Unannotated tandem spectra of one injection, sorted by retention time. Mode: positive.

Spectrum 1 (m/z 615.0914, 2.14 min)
116.0273 15
148.0007 2
170.9938 100
171.9981 7
172.9891 7
189.0071 12
319.0298 80
320.0312 12
321.0284 11
540.0046 4
558.0176 3

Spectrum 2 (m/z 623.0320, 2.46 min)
269.9243 4
289.9312 5
290.9144 4
331.9446 10
333.9405 4
351.9524 7
353.9486 4
393.9638 18
395.9613 4
413.9708 13
415.9663 12
455.9828 16
457.9791 6
475.9897 18
477.9854 33
478.9819 4
540.0042 83
541.0067 10
558.0151 28
623.0316 100

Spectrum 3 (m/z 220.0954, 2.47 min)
92.0195 26
93.0237 3
115.0268 51
116.0328 6
117.0432 2
128.0363 75
129.0402 7
142.0412 33
143.0495 100
144.0523 8
155.0348 3
178.0589 4
202.0594 7
203.0672 9
204.0663 10
205.0707 16
217.0691 3
218.0805 5
220.0953 84

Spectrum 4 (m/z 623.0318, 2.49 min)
287.9361 4
289.9318 6
290.9158 4
291.9282 4
331.9448 9
351.9523 7
353.9473 4
373.9563 4
393.9639 20
413.9708 12
415.9673 12
455.9827 17
457.9799 5
475.9895 17
477.9860 32
478.9812 3
540.0044 82
541.0069 10
558.0157 27
623.0323 100

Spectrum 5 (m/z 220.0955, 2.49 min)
65.0034 4
92.0191 38
93.0247 4
115.0272 42
116.0306 5
128.0363 73
129.0408 9
142.0410 23
143.0495 100
144.0521 8
178.0557 2
202.0603 8
203.0686 10
204.0634 16
205.0706 15
217.0722 3
218.0793 11
220.0950 78

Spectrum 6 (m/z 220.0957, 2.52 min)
65.0048 4
92.0192 33
93.0262 5
115.0272 52
116.0313 4
128.0366 80
129.0408 7
142.0411 30
143.0495 100
144.0526 8
178.0584 2
202.0594 7
203.0661 10
204.0643 15
205.0705 12
206.0745 2
217.0749 3
218.0800 9
220.0952 65

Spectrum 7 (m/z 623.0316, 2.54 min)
269.9239 4
289.9320 6
290.9151 4
329.9484 4
331.9442 11
333.9405 4
351.9508 7
353.9478 4
373.9576 4
393.9642 22
395.9601 4
413.9708 14
415.9665 12
455.9827 17
457.9794 6
475.9896 20
477.9855 34
478.9819 4
540.0040 87
541.0056 10
558.0153 27
623.0315 100

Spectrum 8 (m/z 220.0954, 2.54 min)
65.0042 2
92.0190 32
93.0262 5
115.0273 43
116.0335 5
128.0369 64
129.0405 7
142.0413 25
143.0489 100
144.0520 10
178.0527 2
202.0577 7
203.0663 8
204.0647 11
205.0703 7
217.0712 4
218.0791 13
220.0947 66

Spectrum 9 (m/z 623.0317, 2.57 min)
287.9353 3
289.9314 6
291.9273 4
329.9485 3
331.9444 9
351.9521 8
373.9573 4
393.9641 17
395.9585 4
413.9713 12
415.9667 11
455.9832 17
457.9800 5
475.9902 18
477.9856 33
478.9850 4
540.0043 84
541.0066 9
558.0155 28
623.0317 100

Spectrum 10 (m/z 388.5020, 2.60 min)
115.9346 5
148.9999 100
167.0145 7
269.2358 48
270.2339 9
386.2594 25

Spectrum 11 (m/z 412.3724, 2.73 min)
80.9162 6
102.0635 15
123.0920 8
181.0606 7
255.2184 67
256.2221 22
272.2460 30
312.2792 100
313.2805 21
329.1896 9
356.3080 8
412.3710 45

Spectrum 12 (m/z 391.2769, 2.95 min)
115.9321 3
121.0033 4
132.0783 16
133.0795 8
149.0002 100
150.0052 8
150.0884 3
167.0151 6
283.2512 21
284.2548 11
294.1750 3
334.2462 3
391.2761 6

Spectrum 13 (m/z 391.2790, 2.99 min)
114.0645 3
121.0018 3
132.0777 13
133.0805 5
149.0002 100
150.0028 5
167.0112 4
283.2513 27
284.2518 14
285.2566 4
311.1815 3
331.2023 3
391.2791 4

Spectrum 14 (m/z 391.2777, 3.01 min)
114.0647 6
121.0010 7
132.0760 21
149.0006 100
150.0048 8
167.0135 4
283.2518 17
284.2565 16
327.1496 4

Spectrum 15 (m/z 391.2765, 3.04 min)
132.0764 17
149.0005 100
150.0048 12
225.0280 4
283.2498 21
284.2542 12
389.2940 3

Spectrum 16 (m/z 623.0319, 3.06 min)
269.9236 4
289.9315 7
291.9276 4
329.9485 4
331.9451 10
351.9517 7
353.9475 4
373.9580 4
393.9652 18
413.9716 12
415.9669 10
455.9832 16
457.9796 5
475.9896 18
477.9859 31
478.9856 3
540.0043 80
541.0081 9
558.0158 26
623.0320 100

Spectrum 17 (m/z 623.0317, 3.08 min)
125.9658 4
269.9253 4
287.9356 4
289.9310 6
290.9153 4
291.9263 4
331.9452 12
349.9555 4
351.9520 8
353.9469 5
373.9570 5
393.9640 23
395.9601 4
413.9709 14
415.9664 13
455.9825 19
457.9789 7
475.9905 22
477.9858 38
478.9848 4
540.0040 93
541.0070 12
558.0148 29
559.0206 4
623.0316 100

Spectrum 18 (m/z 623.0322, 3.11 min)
269.9247 4
289.9317 6
331.9439 10
351.9518 7
353.9462 4
373.9578 4
393.9639 18
395.9599 4
413.9717 12
415.9667 12
455.9835 16
457.9787 5
475.9906 18
477.9855 31
540.0040 83
541.0071 9
558.0150 26
623.0320 100

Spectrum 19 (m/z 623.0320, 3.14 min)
269.9235 4
289.9321 6
290.9158 4
291.9273 4
329.9488 4
331.9448 10
351.9528 7
353.9485 4
393.9650 20
395.9609 4
413.9715 13
415.9670 12
455.9834 17
457.9807 5
475.9896 19
477.9857 35
478.9836 4
540.0045 89
541.0068 10
558.0159 30
623.0319 100

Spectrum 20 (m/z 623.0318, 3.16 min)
269.9238 4
289.9322 6
290.9167 4
331.9442 10
351.9507 7
353.9469 4
393.9639 22
395.9597 4
413.9708 12
415.9664 11
455.9837 18
457.9787 5
475.9891 20
477.9858 33
478.9845 4
540.0038 86
541.0070 11
558.0147 29
623.0315 100

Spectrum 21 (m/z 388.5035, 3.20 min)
115.9320 5
149.0005 100
223.0450 7
225.0303 5
263.1502 5
283.2550 5
368.3106 9
386.2591 27

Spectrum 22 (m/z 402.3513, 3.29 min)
115.9327 22
133.9457 7
151.9593 5
245.9212 4
283.2518 100
284.2529 18
285.2583 3
373.9582 3
393.9651 6
400.2765 18
402.3555 5

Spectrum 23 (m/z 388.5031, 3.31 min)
149.0002 100
150.0033 6
386.2600 29

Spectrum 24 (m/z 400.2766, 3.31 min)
113.9372 7
115.9315 19
133.9467 8
247.9193 5
283.2504 100
284.2570 19
285.2507 4
316.9745 6
373.9556 4
400.2748 33

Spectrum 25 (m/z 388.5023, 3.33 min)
149.0002 100
150.0024 7
167.0139 10
225.0279 7
283.2518 6
386.2591 50

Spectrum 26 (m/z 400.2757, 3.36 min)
115.9324 20
133.9436 23
151.0525 5
151.9576 8
283.2498 100
284.2555 22
316.9700 6
400.2747 45

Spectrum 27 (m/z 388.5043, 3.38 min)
149.0002 100
150.0052 6
167.0134 7
329.1881 6
330.1933 5
386.2583 36

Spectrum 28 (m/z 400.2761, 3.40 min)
100.0826 9
115.9326 27
133.9447 24
228.1387 7
277.2014 4
283.2509 100
284.2571 13
305.9728 7
316.9719 6
336.9794 6
400.2757 70

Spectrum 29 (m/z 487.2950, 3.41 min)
263.0337 32
264.0370 6
281.0427 2
319.0992 73
320.1023 15
375.1651 100
376.1650 27
377.1712 3
431.2287 11

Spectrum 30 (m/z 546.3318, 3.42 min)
263.0355 6
307.1497 3
319.0993 25
320.1013 4
375.1647 100
376.1658 22
377.1712 3
431.2299 32
432.2368 5
487.2989 9
488.3029 3
494.0025 4
509.2773 18

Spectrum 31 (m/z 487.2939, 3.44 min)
263.0334 37
264.0377 5
319.0992 69
320.1037 13
337.1115 3
375.1644 100
376.1680 21
377.1678 4
393.1772 4
431.2299 11
432.2314 3

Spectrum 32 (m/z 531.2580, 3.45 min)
375.1659 17
376.1686 6
393.1741 3
531.2580 100

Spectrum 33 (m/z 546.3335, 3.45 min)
263.0328 9
319.0976 25
320.1018 4
375.1650 100
376.1705 25
377.1712 4
431.2289 50
432.2371 8
487.2896 12
488.2923 7
494.0048 4
509.2784 23

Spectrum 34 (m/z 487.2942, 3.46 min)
263.0345 47
264.0371 8
319.0989 71
320.1019 16
375.1648 100
376.1674 23
377.1692 3
393.1756 2
431.2274 7
432.2333 3

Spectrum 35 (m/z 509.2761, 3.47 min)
453.2082 16
454.2135 6
507.3269 5
509.2760 100

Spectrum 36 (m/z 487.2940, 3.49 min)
263.0342 50
264.0345 15
319.0990 72
320.1049 20
321.1118 4
337.1099 4
375.1642 100
376.1690 23
377.1715 4
431.2349 9
432.2370 3

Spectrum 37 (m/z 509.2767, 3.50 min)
311.2797 4
453.2140 16
454.2083 4
507.3290 7
509.2752 100

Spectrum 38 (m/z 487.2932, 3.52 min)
263.0338 53
264.0382 5
319.0992 96
320.1021 14
375.1642 100
376.1678 34
377.1743 8
393.1706 5
431.2303 14

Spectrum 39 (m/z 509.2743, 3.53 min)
453.2132 10
476.3271 5
509.2764 100

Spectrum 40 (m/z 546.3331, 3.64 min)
263.0305 8
319.0980 24
375.1646 100
376.1714 19
431.2288 24
432.2362 9
487.2911 8
493.9969 7
509.2751 10

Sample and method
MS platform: impact HD
Sample: run type: pooled QC
Data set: Moorena bouillonii extracts
Repository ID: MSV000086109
